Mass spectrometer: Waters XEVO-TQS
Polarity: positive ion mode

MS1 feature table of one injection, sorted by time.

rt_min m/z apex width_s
0.19 279.626 6.4e6 22
0.22 59.972 5.3e7 14
0.22 59.587 3.2e7 12
0.22 60.420 1.9e7 12
0.22 158.085 7.2e6 16
0.22 199.262 7.0e6 14
0.22 60.548 5.3e6 22
0.22 176.080 4.3e6 12
0.22 58.434 3.3e6 12
0.22 175.568 3.2e6 8
0.22 176.144 3.2e6 8
0.22 55.681 2.2e6 10
0.22 58.370 1.7e6 10
0.25 60.036 5.4e7 12
0.25 59.844 5.3e7 14
0.25 60.164 5.1e7 14
0.25 59.779 5.0e7 14
0.25 59.715 4.9e7 14
0.25 60.292 4.7e7 14
0.25 60.228 4.7e7 14
0.25 59.395 1.8e7 14
0.25 59.459 1.7e7 12
0.25 60.804 7.1e6 14
0.25 60.996 7.0e6 14
0.25 61.060 6.8e6 14
0.25 60.676 6.8e6 18
0.25 60.612 6.7e6 14
0.25 60.484 6.5e6 14
0.25 61.188 5.8e6 20
0.25 61.253 5.7e6 18
0.25 61.317 4.6e6 8
0.25 176.016 3.0e6 8
0.29 59.908 5.6e7 12
0.29 60.100 5.5e7 14
0.29 60.356 3.7e7 12
0.29 59.331 2.5e7 14
0.29 59.523 2.5e7 14
0.29 61.124 7.5e6 16
0.29 56.065 2.3e6 14
0.32 59.075 3.1e7 14
0.32 58.883 3.1e7 12
0.32 58.947 2.9e7 14
0.32 111.207 2.8e7 8
0.32 110.951 2.7e7 8
0.32 58.819 2.7e7 14
0.32 59.267 2.7e7 14
0.32 111.015 2.7e7 8
0.32 59.203 2.7e7 14
0.32 59.139 2.7e7 14
0.32 58.691 2.7e7 12
0.32 58.755 2.5e7 14
0.32 178.962 2.4e7 10
0.32 110.887 2.4e7 8
0.32 125.040 2.3e7 10
0.32 179.346 2.3e7 8
0.32 59.011 2.2e7 14
0.32 111.271 2.2e7 8
0.32 111.335 2.2e7 8
0.32 188.247 2.2e7 10
0.32 111.143 2.2e7 8
0.32 184.213 2.2e7 8
0.32 184.021 2.1e7 10
0.32 111.079 2.1e7 8
0.32 179.026 2.1e7 8
0.32 110.823 2.1e7 8
0.32 179.154 2.1e7 8
0.32 110.759 2.0e7 8
0.32 184.085 2.0e7 8
0.32 181.075 2.0e7 10
0.32 58.627 2.0e7 14
0.32 111.399 2.0e7 6
0.32 139.065 2.0e7 10
0.32 179.090 1.9e7 8
0.32 179.218 1.9e7 8
0.32 179.282 1.9e7 8
0.32 178.898 1.9e7 8
0.32 178.834 1.9e7 8
0.32 183.829 1.9e7 8
0.32 124.784 1.9e7 10
0.32 184.277 1.8e7 8
0.32 178.706 1.8e7 8
0.32 183.957 1.8e7 6
0.32 143.100 1.8e7 12
0.32 143.164 1.8e7 10
0.32 178.770 1.8e7 8
0.32 142.908 1.8e7 8
0.32 181.267 1.8e7 12
0.32 181.139 1.7e7 20
0.32 180.947 1.7e7 18
0.32 183.893 1.7e7 8
0.32 184.405 1.7e7 8
0.32 143.228 1.7e7 8
0.32 139.129 1.7e7 8
0.32 139.193 1.7e7 12
0.32 58.563 1.7e7 10
0.32 179.410 1.7e7 10
0.32 184.469 1.6e7 10
0.32 181.395 1.6e7 8
0.32 184.149 1.6e7 8
0.32 110.695 1.6e7 8
0.32 138.873 1.6e7 10
0.32 142.715 1.5e7 12
0.32 138.937 1.5e7 12
0.32 111.463 1.5e7 12
0.32 181.331 1.5e7 14
0.32 179.474 1.5e7 12
0.32 139.257 1.5e7 14
0.32 143.036 1.5e7 8
0.32 139.385 1.4e7 8
0.32 142.780 1.4e7 8
0.32 142.972 1.4e7 10
0.32 139.321 1.4e7 12
0.32 143.420 1.4e7 8
0.32 178.578 1.3e7 10
0.32 178.642 1.3e7 8
0.32 139.001 1.3e7 8
0.32 129.139 1.3e7 10
0.32 129.075 1.3e7 8
0.32 138.745 1.3e7 8
0.32 110.631 1.3e7 8
0.32 143.356 1.2e7 6
0.32 145.021 1.2e7 12
0.32 128.819 1.2e7 12
0.32 178.514 1.2e7 10
0.32 139.449 1.2e7 14
0.32 128.947 1.1e7 12
0.32 181.459 1.1e7 14
0.32 128.883 1.1e7 12
0.32 144.829 1.1e7 12
0.32 58.499 1.1e7 12
0.32 183.701 1.0e7 12
0.32 145.277 1.0e7 12
0.32 138.809 1.0e7 12
0.32 143.484 9.9e6 8
0.32 129.203 9.8e6 14
0.32 144.509 9.7e6 14
0.32 204.449 9.7e6 10
0.32 179.538 9.7e6 12
0.32 144.893 9.7e6 10
0.32 144.957 9.6e6 8
0.32 129.267 9.6e6 8
0.32 128.755 9.5e6 8
0.32 173.262 9.5e6 8
0.32 145.213 9.3e6 8
0.32 145.085 9.2e6 14
0.32 178.450 9.0e6 12
0.32 145.149 8.8e6 12
0.32 183.637 8.7e6 12
0.32 128.178 8.3e6 8
0.32 110.567 8.2e6 8
0.32 128.050 8.0e6 8
0.32 128.690 8.0e6 10
0.32 130.099 8.0e6 16
0.32 177.937 7.9e6 10
0.32 184.661 7.7e6 10
0.32 145.341 7.7e6 10
0.32 179.602 7.7e6 10
0.32 197.213 7.6e6 12
0.32 172.878 7.6e6 8
0.32 173.006 7.4e6 8
0.32 196.828 7.3e6 16
0.32 173.070 7.3e6 10
0.32 189.272 7.2e6 10
0.32 178.001 7.2e6 6
0.32 189.208 7.2e6 12
0.32 173.519 7.2e6 8
0.32 198.942 7.1e6 14
0.32 198.622 7.1e6 12
0.32 128.306 7.0e6 8
0.32 197.021 7.0e6 14
0.32 173.391 6.9e6 12
0.32 173.326 6.9e6 8
0.32 172.942 6.9e6 8
0.32 199.134 6.9e6 18
0.32 188.888 6.9e6 12
0.32 144.124 6.8e6 18
0.32 217.000 6.8e6 16
0.32 173.198 6.8e6 8
0.32 128.434 6.8e6 10
0.32 172.814 6.8e6 8
0.32 127.922 6.7e6 8
0.32 173.134 6.7e6 8
0.32 128.242 6.5e6 12
0.32 189.144 6.5e6 8
0.32 199.198 6.2e6 14
0.32 195.164 6.2e6 12
0.32 176.913 6.2e6 12
0.32 188.952 6.1e6 6
0.32 196.572 6.1e6 10
0.32 197.149 6.0e6 8
0.32 130.163 6.0e6 6
0.32 196.636 6.0e6 14
0.32 188.760 5.9e6 20
0.32 197.341 5.9e6 14
0.32 181.523 5.9e6 16
0.32 199.390 5.8e6 14
0.32 127.858 5.6e6 10
0.32 173.455 5.6e6 8
0.32 198.750 5.6e6 20
0.32 56.193 5.5e6 10
0.32 127.794 5.5e6 10
0.32 128.114 5.5e6 10
0.32 180.435 5.5e6 8
0.32 127.986 5.4e6 14
0.32 128.370 5.4e6 8
0.32 217.256 5.3e6 14
0.36 180.691 1.3e7 35
0.36 56.129 3.6e6 16
0.36 280.459 3.4e6 16
0.36 56.321 2.2e6 29
0.36 198.429 1.9e6 18
0.36 182.356 1.8e6 24
0.42 139.834 1.3e7 12
0.42 140.026 1.2e7 12
0.42 139.706 1.2e7 10
0.42 140.090 1.2e7 12
0.42 140.218 1.1e7 12
0.42 139.962 1.1e7 12
0.42 139.770 1.1e7 12
0.42 139.642 1.0e7 18
0.42 140.154 9.9e6 16
0.42 140.282 8.5e6 12
0.42 140.346 6.8e6 16
0.42 279.946 2.5e6 49
0.42 204.897 1.5e6 8
0.42 97.758 1.3e6 12
0.46 139.577 9.0e6 16
0.46 97.950 1.9e6 10
0.46 97.694 1.6e6 8
0.49 196.700 3.3e6 24
0.53 215.015 2.5e6 22
0.53 219.113 2.3e6 27
0.53 156.036 2.0e6 14
0.53 214.759 1.6e6 29
0.56 174.031 3.0e6 45
0.56 150.400 2.9e6 20
0.56 177.297 2.3e6 41
0.56 174.223 2.3e6 65
0.56 164.169 2.2e6 20
0.56 86.935 2.0e6 10
0.56 174.927 1.9e6 22
0.56 177.425 1.8e6 12
0.56 140.474 1.7e6 51
0.56 219.177 1.5e6 14
0.56 181.780 1.5e6 16
0.59 59.779 5.4e7 14
0.59 59.715 5.1e7 16
0.59 60.164 5.0e7 14
0.59 60.228 4.5e7 14
0.59 60.356 3.4e7 14
0.59 59.075 1.9e7 14
0.59 58.819 1.8e7 14
0.59 59.267 1.7e7 14
0.59 60.420 1.6e7 12
0.59 59.011 1.6e7 16
0.59 58.691 1.6e7 14
0.59 58.883 1.6e7 16
0.59 58.755 1.5e7 16
0.59 58.563 9.0e6 14
0.59 61.060 7.6e6 14
0.59 60.996 7.5e6 14
0.59 60.804 6.8e6 12
0.59 58.499 6.3e6 16
0.59 60.740 5.9e6 18
0.59 58.434 3.2e6 10
0.59 176.272 2.9e6 16
0.59 175.696 2.9e6 8
0.59 160.967 2.5e6 49
0.59 176.656 2.4e6 22
0.59 58.370 2.2e6 12
0.59 176.528 1.8e6 37
0.59 181.844 1.6e6 18
0.59 116.587 1.6e6 45
0.59 204.769 1.5e6 16
0.63 59.972 5.4e7 14
0.63 59.844 5.2e7 14
0.63 59.651 4.3e7 14
0.63 59.139 1.9e7 14
0.63 59.203 1.9e7 14
0.63 59.331 1.9e7 12
0.63 59.395 1.8e7 12
0.63 59.459 1.6e7 14
0.63 60.868 8.3e6 12
0.63 61.124 7.1e6 12
0.63 158.341 6.1e6 14
0.63 60.484 5.9e6 14
0.63 199.070 5.7e6 16
0.63 60.548 5.5e6 12
0.63 175.632 3.5e6 12
0.63 175.760 3.5e6 12
0.63 61.381 3.3e6 18
0.63 175.824 3.1e6 12
0.63 176.592 2.6e6 33
0.63 176.464 2.5e6 18
0.63 176.400 2.4e6 14
0.63 337.575 2.4e6 20
0.63 173.967 2.0e6 43
0.63 214.823 1.8e6 49
0.63 86.678 1.8e6 16
0.63 128.498 1.8e6 18
0.63 55.809 1.8e6 18
0.63 129.267 1.7e6 12
0.63 170.829 1.7e6 14
0.63 217.640 1.6e6 8
0.63 127.602 1.6e6 22
0.63 159.366 1.5e6 16
0.63 118.444 1.3e6 12
0.66 60.036 5.7e7 14
0.66 60.100 5.6e7 14
0.66 60.292 4.3e7 14
0.66 59.587 3.6e7 16
0.66 59.523 2.8e7 14
0.66 58.947 1.5e7 16
0.66 58.627 1.2e7 16
0.66 61.188 7.4e6 14
0.66 60.612 6.8e6 14
0.66 158.277 6.7e6 14
0.66 60.932 6.5e6 12
0.66 60.676 5.6e6 14
0.66 175.888 3.9e6 10
0.66 176.016 3.4e6 18
0.66 161.415 3.0e6 14
0.66 176.208 3.0e6 10
0.66 177.169 2.9e6 39
0.66 181.587 2.9e6 33
0.66 175.568 2.8e6 8
0.66 116.843 2.7e6 45
0.66 177.105 2.7e6 41
0.66 175.952 2.6e6 12
0.66 218.025 2.6e6 10
0.66 214.887 2.5e6 47
0.66 176.785 2.4e6 20
0.66 161.479 2.4e6 35
0.66 177.361 2.2e6 35
0.66 218.217 2.2e6 10
0.66 180.243 1.9e6 22
0.66 161.607 1.9e6 10
0.66 160.775 1.9e6 22
0.66 56.257 1.7e6 14
0.66 214.695 1.6e6 27
0.66 337.639 1.6e6 24
0.66 158.726 1.6e6 31
0.66 174.287 1.5e6 29
0.66 180.051 1.4e6 12
0.70 175.504 3.9e6 14
0.70 176.977 3.8e6 20
0.70 176.080 3.2e6 12
0.70 217.833 2.9e6 16
0.70 177.489 2.7e6 14
0.70 134.710 2.3e6 20
0.70 164.297 2.2e6 20
0.70 176.721 2.0e6 51
0.70 217.705 1.9e6 12
0.70 158.661 1.8e6 14
0.70 217.769 1.7e6 29
0.70 98.078 1.7e6 16
0.70 174.159 1.7e6 39
0.70 194.075 1.1e6 22
0.73 182.100 1.4e6 14
0.76 200.415 3.0e6 27
0.76 159.046 2.2e6 27
0.76 155.780 1.5e6 10
0.76 155.716 1.4e6 18
0.80 139.962 1.0e7 12
0.80 140.218 8.1e6 16
0.80 140.026 7.9e6 14
0.80 139.770 7.7e6 14
0.80 140.090 7.7e6 14
0.80 139.513 7.1e6 12
0.80 139.577 6.6e6 14
0.80 218.985 2.5e6 22
0.80 159.302 2.4e6 45
0.80 172.622 2.3e6 39
0.80 214.567 1.7e6 12
0.80 155.972 1.5e6 12
0.80 205.025 1.4e6 12
0.80 163.913 1.3e6 10
0.83 140.282 7.9e6 10
0.83 140.154 7.6e6 14
0.83 159.110 3.2e6 20
0.83 155.652 1.8e6 49
0.83 158.918 1.7e6 16
0.83 218.281 1.4e6 20
0.87 156.164 1.8e6 35
0.87 215.079 1.5e6 31
0.87 158.790 1.4e6 8
0.90 158.854 1.2e6 12
0.93 60.996 8.3e6 16
0.93 176.016 2.9e6 16
0.93 160.711 2.8e6 41
0.93 337.511 2.5e6 61
0.93 205.345 1.9e6 29
0.93 215.207 1.9e6 37
0.93 179.602 1.8e6 14
0.93 87.063 1.8e6 27
0.93 117.867 1.7e6 27
0.93 177.553 1.5e6 10
0.93 336.615 1.3e6 18
0.97 59.908 5.8e7 14
0.97 60.036 4.9e7 14
